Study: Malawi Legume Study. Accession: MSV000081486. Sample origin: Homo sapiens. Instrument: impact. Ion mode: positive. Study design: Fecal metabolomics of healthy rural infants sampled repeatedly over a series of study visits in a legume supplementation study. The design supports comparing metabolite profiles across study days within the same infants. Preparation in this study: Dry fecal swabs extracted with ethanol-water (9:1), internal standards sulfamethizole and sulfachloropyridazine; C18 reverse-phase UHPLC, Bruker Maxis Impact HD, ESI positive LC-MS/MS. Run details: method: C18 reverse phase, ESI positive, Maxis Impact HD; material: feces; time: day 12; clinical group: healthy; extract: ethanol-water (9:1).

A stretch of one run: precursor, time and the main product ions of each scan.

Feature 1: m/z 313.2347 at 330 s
81.9346	8
85.0290	4
102.9694	5
105.0312	9
119.0880	7
149.0600	72
150.0635	8
155.0931	4
205.0003	7
211.1448	4
223.1221	6
257.0853	6
289.0658	4
290.0049	4
295.0916	5
311.2198	5
311.2521	5
313.2352	100

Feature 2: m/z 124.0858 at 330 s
83.0595	9
102.5224	6
124.0861	100

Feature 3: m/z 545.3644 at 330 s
95.0878	6
162.1133	12
179.0056	5
225.1154	5
259.1195	5
295.0528	5
312.0051	8
341.1397	5
366.3452	6
376.4090	5
377.2221	5
405.8615	7
422.9866	8
427.4964	5
456.5039	5
495.9156	5
543.3337	6
545.3677	100

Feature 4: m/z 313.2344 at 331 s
95.0521	5
95.0871	6
105.0317	8
130.0486	4
135.0786	5
149.0597	81
156.0966	5
158.0835	5
169.1633	8
187.0857	6
187.1113	5
190.1343	4
193.0792	5
199.9866	6
209.1315	5
311.2264	5
311.2516	6
313.2334	100

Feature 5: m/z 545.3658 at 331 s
123.1176	9
146.0827	8
162.1105	8
198.9605	7
212.9866	7
265.2278	10
278.8940	8
320.9295	10
367.2886	12
378.4518	10
382.4168	9
456.9094	11
459.9484	6
485.2472	9
502.9697	7
538.9501	8
542.2970	10
545.3684	100

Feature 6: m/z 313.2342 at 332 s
105.0197	6
123.1198	6
137.0510	4
148.0911	8
149.0341	7
149.0585	28
199.0050	6
204.9303	6
225.1451	7
253.1110	5
255.1582	6
261.0971	6
269.2580	5
271.1687	5
281.9811	6
292.2671	8
311.1893	7
313.2353	100

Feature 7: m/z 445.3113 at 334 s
138.0203	6
170.9887	6
172.9854	8
176.0211	7
177.1266	8
205.0415	7
213.0060	6
233.9315	8
241.0145	8
260.0614	7
292.9815	7
358.0222	12
370.0302	8
371.0625	9
417.6668	8
440.0849	7
443.3323	13
445.3139	100

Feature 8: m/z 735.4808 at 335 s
116.1007	7
173.1113	8
184.0702	7
271.9269	9
322.2761	6
389.1175	6
417.9691	6
421.7399	10
461.1999	7
464.2023	7
569.9117	6
593.2100	6
595.2838	6
602.9528	7
652.1001	9
675.5649	7
733.0500	7
735.4824	100

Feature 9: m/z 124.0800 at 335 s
84.0481	100
84.9570	90
95.0074	80
101.9847	63
107.0582	60

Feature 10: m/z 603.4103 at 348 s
83.0859	9
123.1149	9
165.0925	7
228.9043	8
341.3115	58
342.3100	22
443.6786	9
485.9611	8
488.9030	9
522.2531	7
552.2362	7
561.3556	14
562.3475	10
567.4008	8
572.0186	9
583.3201	15
600.3739	7
603.4076	100

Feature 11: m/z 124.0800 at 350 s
83.0597	82
120.9730	100

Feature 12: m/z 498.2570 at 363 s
86.0947	7
88.0407	3
104.1062	7
184.0747	100
185.0766	5
223.0956	3
242.0172	4
300.0480	4
311.2622	4
312.2655	3
313.2773	3
381.0401	4
437.2039	10
453.3526	3
468.5445	3
496.2574	3
496.3324	27
498.2522	12

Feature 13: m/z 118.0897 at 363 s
82.2183	100

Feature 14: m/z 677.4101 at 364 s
87.0440	6
104.1022	9
121.0956	7
124.0848	9
262.1179	8
265.1515	6
268.0583	7
275.7068	9
289.9758	11
338.1193	6
365.1386	14
396.9184	7
458.1375	6
524.4279	9
538.4939	10
574.8732	9
631.3997	9
677.4134	100

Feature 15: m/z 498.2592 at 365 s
104.1081	11
123.0764	5
137.0335	5
172.9528	6
183.8451	6
184.0725	100
228.9080	8
236.1507	5
293.9719	5
313.2703	11
437.2064	6
457.2260	5
458.2332	5
467.5004	5
478.3311	5
496.2960	9
496.3454	50
498.2629	13

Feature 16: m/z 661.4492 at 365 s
100.9465	5
165.0883	4
185.9912	5
188.9800	7
195.1347	7
229.1554	10
243.2214	6
300.2559	8
326.2447	5
431.8843	5
451.2411	5
498.2704	7
526.3078	6
563.2119	5
598.0133	5
626.9664	5
641.0576	9
661.4499	100

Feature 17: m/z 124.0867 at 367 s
83.0618	6
124.0866	100

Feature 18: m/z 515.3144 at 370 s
86.1017	8
104.0673	10
104.1047	100
134.0859	8
146.9807	24
149.0593	8
164.9772	8
205.0451	8
210.1360	9
213.0605	10
213.0892	8
231.0862	8
297.7361	9
313.2750	14
385.2455	8
459.2482	92
460.2483	14
515.3155	35

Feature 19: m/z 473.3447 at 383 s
95.0848	7
123.0391	5
133.0948	6
145.0963	6
159.1577	7
168.0352	6
197.0753	7
251.0539	6
293.2062	7
310.9461	8
313.2607	5
342.0691	5
345.2384	8
433.2379	7
438.3167	7
470.3233	5
471.3300	9
473.3481	100

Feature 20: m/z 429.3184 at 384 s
95.0435	11
177.1374	6
178.9964	7
197.0094	8
264.2659	7
285.1735	7
324.3583	6
331.2526	6
339.2395	9
367.2917	8
396.0836	6
397.0679	9
398.7356	10
426.2579	7
426.3705	7
427.2818	11
427.3481	6
429.3193	100

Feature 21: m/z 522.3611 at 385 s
86.0936	4
104.1053	17
110.0975	3
125.0006	7
168.9007	3
184.0729	55
185.0741	11
319.9672	3
339.2859	6
436.5085	3
438.8747	2
476.1272	2
480.0365	3
494.2785	2
504.3511	5
519.3290	3
520.3936	2
522.3570	100

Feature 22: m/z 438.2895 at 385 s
84.0778	14
98.9923	10
132.9622	11
140.0650	11
266.2856	100
267.2916	20
268.2528	10
284.2939	19
285.2885	15
299.2722	10
302.9478	11
385.1979	11
393.2153	10
395.2523	16
406.6780	9
418.2225	10
420.2838	16
422.2626	12

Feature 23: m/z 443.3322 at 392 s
167.9316	5
170.9706	4
181.0900	6
197.0799	3
211.9505	3
213.1156	5
252.0211	4
263.0417	3
331.1778	4
335.2050	3
339.0553	5
351.9792	3
367.2599	4
388.9909	4
441.2232	5
441.2820	3
441.3147	5
443.3383	100

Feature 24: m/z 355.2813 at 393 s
113.0551	7
117.0730	7
156.0476	4
164.1240	4
185.0810	7
219.0591	5
220.9357	6
288.1897	5
295.1628	6
297.2386	4
321.2753	4
326.8547	4
334.9699	4
338.1652	5
339.1560	4
339.2312	4
340.2975	6
355.2832	100

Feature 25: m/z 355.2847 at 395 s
90.9796	8
118.0741	8
127.0042	4
165.0944	6
232.9975	6
233.1917	6
292.9522	6
294.0889	7
294.1594	7
313.2967	5
323.8589	5
324.2848	5
328.6811	4
331.3167	5
337.2809	4
342.6633	7
345.2861	5
355.2807	100

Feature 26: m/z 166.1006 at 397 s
83.0357	11
84.9581	14
117.9476	8
120.0720	6
124.0560	8
124.0874	100
125.0765	21
125.9843	4
143.9942	8
149.0700	4
151.0094	8
161.9888	7
166.0981	90

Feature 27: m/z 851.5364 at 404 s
87.0440	14
120.0790	7
134.0354	6
137.1322	7
146.0703	7
167.9758	6
171.0255	9
243.9619	7
377.2642	13
379.2688	6
437.2043	7
479.1377	8
521.3469	6
624.9872	11
805.5436	8
847.5798	10
848.5914	6
851.5330	100

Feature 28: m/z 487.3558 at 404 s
105.0979	3
126.1321	3
145.0303	2
211.0973	5
242.1120	3
248.1368	4
314.1292	3
336.0093	3
361.1967	3
361.2878	5
425.2453	3
429.2409	3
431.1920	3
443.2531	3
445.2777	4
447.2615	4
484.3221	3
487.3608	100

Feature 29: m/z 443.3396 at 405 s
119.0879	2
145.1025	2
159.0481	2
166.9773	2
169.0828	2
184.0780	2
188.0616	2
196.9613	2
211.9830	2
217.1018	2
241.1558	2
291.2887	2
377.2381	3
377.2682	13
397.1063	2
441.2769	2
441.3478	2
443.3335	100

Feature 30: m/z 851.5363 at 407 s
86.0960	8
87.0415	9
104.0536	11
113.0592	8
154.0718	9
168.0769	11
184.0692	10
380.9210	11
496.8534	8
520.1859	8
581.8480	8
751.1838	9
753.9451	8
779.1844	11
805.5404	12
806.5514	13
848.6075	9
851.5385	100

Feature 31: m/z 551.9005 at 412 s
80.9483	35
99.0800	42
117.0899	100
125.1354	49
175.1317	99
184.0675	51
186.1251	49
187.9337	36
220.0392	62
233.1808	81
234.1830	36
265.1543	55
327.2186	46
394.2481	36
493.7829	49
497.2707	38
506.3900	55
543.3992	39

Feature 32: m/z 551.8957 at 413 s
97.0616	35
99.0815	43
117.0901	100
149.0570	42
184.0760	64
186.1325	54
193.0312	32
198.9716	49
221.1552	31
288.9374	65
309.9323	33
345.1997	31
359.2565	35
389.2558	44
391.7833	32
467.2308	31
550.2184	32
550.3367	50

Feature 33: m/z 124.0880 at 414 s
83.0626	2
124.0873	100

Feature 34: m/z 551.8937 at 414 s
95.0808	23
117.0920	100
123.0413	21
128.9540	25
170.0294	20
184.0792	51
186.1226	48
221.0178	20
226.9436	22
234.0192	21
244.1635	32
273.2872	21
291.2129	27
306.0765	21
449.2767	21
458.9766	22
543.8671	27
549.3622	28

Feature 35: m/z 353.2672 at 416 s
75.0245	4
79.0203	4
95.0151	8
131.0925	4
147.0880	4
184.0731	8
195.0466	3
216.8944	3
216.9230	4
227.1290	3
311.9974	4
331.2985	5
332.3031	4
336.9806	4
338.2989	4
349.3252	6
351.2567	4
353.2675	100

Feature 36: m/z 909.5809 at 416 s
87.0435	19
138.0572	7
139.1113	8
140.9606	7
195.9794	8
543.1608	6
579.0619	6
581.3253	6
599.0210	7
638.9572	7
701.1107	6
753.9786	7
805.5179	6
808.6920	9
905.2894	6
905.6297	8
906.6396	7
909.5711	100

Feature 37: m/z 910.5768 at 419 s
87.0410	12
168.0341	7
239.2477	8
282.2791	7
311.3222	9
378.9514	11
428.1812	7
496.8761	10
530.2283	10
586.4139	8
626.1798	8
817.5807	9
863.5659	23
864.5689	10
890.9044	9
906.6169	9
908.5969	13
910.5840	100

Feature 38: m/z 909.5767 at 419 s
87.0440	9
88.0464	6
135.0032	7
171.9949	7
193.1133	10
203.1349	6
226.9012	5
271.1121	10
354.2750	6
373.1505	6
465.2574	7
572.3534	8
817.5577	5
865.5593	6
865.6053	6
905.6011	6
906.6193	8
909.5794	100

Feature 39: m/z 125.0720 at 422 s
83.0620	68
84.0457	89
84.9619	86
107.0604	62
108.0451	73
115.9617	100

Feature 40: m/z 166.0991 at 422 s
81.0430	6
83.0558	6
85.0385	6
102.9701	6
124.0872	100
125.0874	4
125.9747	4
127.0252	5
136.0974	5
138.0682	4
138.1026	4
148.0944	4
150.0690	9
162.0092	4
166.0977	69

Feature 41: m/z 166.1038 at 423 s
84.0406	7
84.9538	7
107.0597	12
108.0576	6
124.0877	100
125.0747	23
126.1176	5
143.9995	11
148.0887	7
149.0831	6
150.0873	10

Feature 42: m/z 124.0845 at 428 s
84.0452	2
124.0866	100

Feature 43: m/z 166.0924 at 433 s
81.0420	8
83.0595	14
96.9237	12
99.9924	13
102.9700	11
120.0559	8
121.0669	8
124.0856	100
125.0945	11
125.9859	6
148.0874	12
149.0655	6
150.1002	8

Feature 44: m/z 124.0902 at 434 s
83.0608	3
86.0422	1
97.0645	1
116.9654	1
124.0865	100

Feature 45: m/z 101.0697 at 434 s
98.0059	8
101.0703	100

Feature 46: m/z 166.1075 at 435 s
107.0614	9
108.0055	7
124.0656	7
124.0871	100
125.0877	21
145.9995	8
148.0887	12
149.0721	5
150.0637	11
151.0994	9

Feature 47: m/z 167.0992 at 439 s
83.0568	15
84.9531	18
85.0715	15
116.0922	10
124.0867	100
125.0907	24
125.9822	11
126.1190	10
143.9989	17
150.0706	20
167.0981	59

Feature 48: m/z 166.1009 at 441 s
83.0567	2
84.0421	5
108.0554	2
123.0900	5
124.0874	66
125.0732	5
125.0883	9
126.0777	2
148.0887	3
151.0134	3
166.0983	100

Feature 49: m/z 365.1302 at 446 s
83.0521	40
149.0318	77
151.0142	65
161.1370	46
184.0704	53
226.9498	100
255.2550	51
326.1680	63
348.1326	44
363.1929	93
363.3004	86

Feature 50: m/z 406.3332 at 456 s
81.0172	8
84.0714	9
95.0887	6
179.1067	6
256.0263	5
267.1215	5
275.0326	5
333.2746	5
337.1064	6
338.1263	9
341.2019	5
357.2390	5
360.3239	28
361.3416	6
401.4294	7
404.2339	7
404.2758	6
406.3358	100

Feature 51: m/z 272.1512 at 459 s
85.0986	8
119.9774	5
124.0893	5
164.1459	10
172.0990	4
173.0676	7
187.1902	7
205.9173	7
210.9127	5
230.1470	6
231.0569	6
270.1627	5
270.2802	100
272.1481	27

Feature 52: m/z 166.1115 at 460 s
84.0397	12
123.0776	6
123.8367	3
124.0670	11
124.0872	100
125.0695	10
125.0918	4
148.0919	13
149.0631	4
149.0799	3

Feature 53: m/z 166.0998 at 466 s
80.0483	4
84.0460	5
96.0731	5
102.9755	3
107.0599	9
124.0365	6
124.0884	80
125.0708	10
125.1044	3
147.9545	3
149.0938	3
150.0775	3
166.0999	100

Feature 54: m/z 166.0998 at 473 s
80.9476	2
83.0607	5
84.0440	2
120.0838	2
124.0870	76
125.0900	13
126.1299	2
142.9804	3
148.0897	2
149.0966	4
166.0991	100

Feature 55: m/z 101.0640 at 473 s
98.0040	100

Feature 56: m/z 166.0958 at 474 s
83.0586	4
84.0433	8
84.9607	5
85.0392	5
87.0449	3
121.0741	3
124.0579	5
124.0888	82
125.0767	11
148.0906	15
162.0124	5
166.0990	100

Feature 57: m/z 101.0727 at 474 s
83.0843	5
88.0214	5
101.0713	100

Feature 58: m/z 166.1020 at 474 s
82.0273	3
83.0613	7
84.0805	2
120.0834	3
124.0532	3
124.0882	58
125.0711	2
125.0927	6
148.0886	7
166.0995	100

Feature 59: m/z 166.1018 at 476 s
83.0571	3
84.0440	6
107.0605	2
108.0483	3
121.0861	3
123.0571	2
124.0869	68
125.0830	12
148.0855	9
166.0992	100

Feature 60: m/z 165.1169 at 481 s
96.0793	4
107.0851	3
120.0816	3
123.0945	5
123.8720	7
124.0879	100
125.0825	8
147.0869	5
148.0887	8
165.1171	36
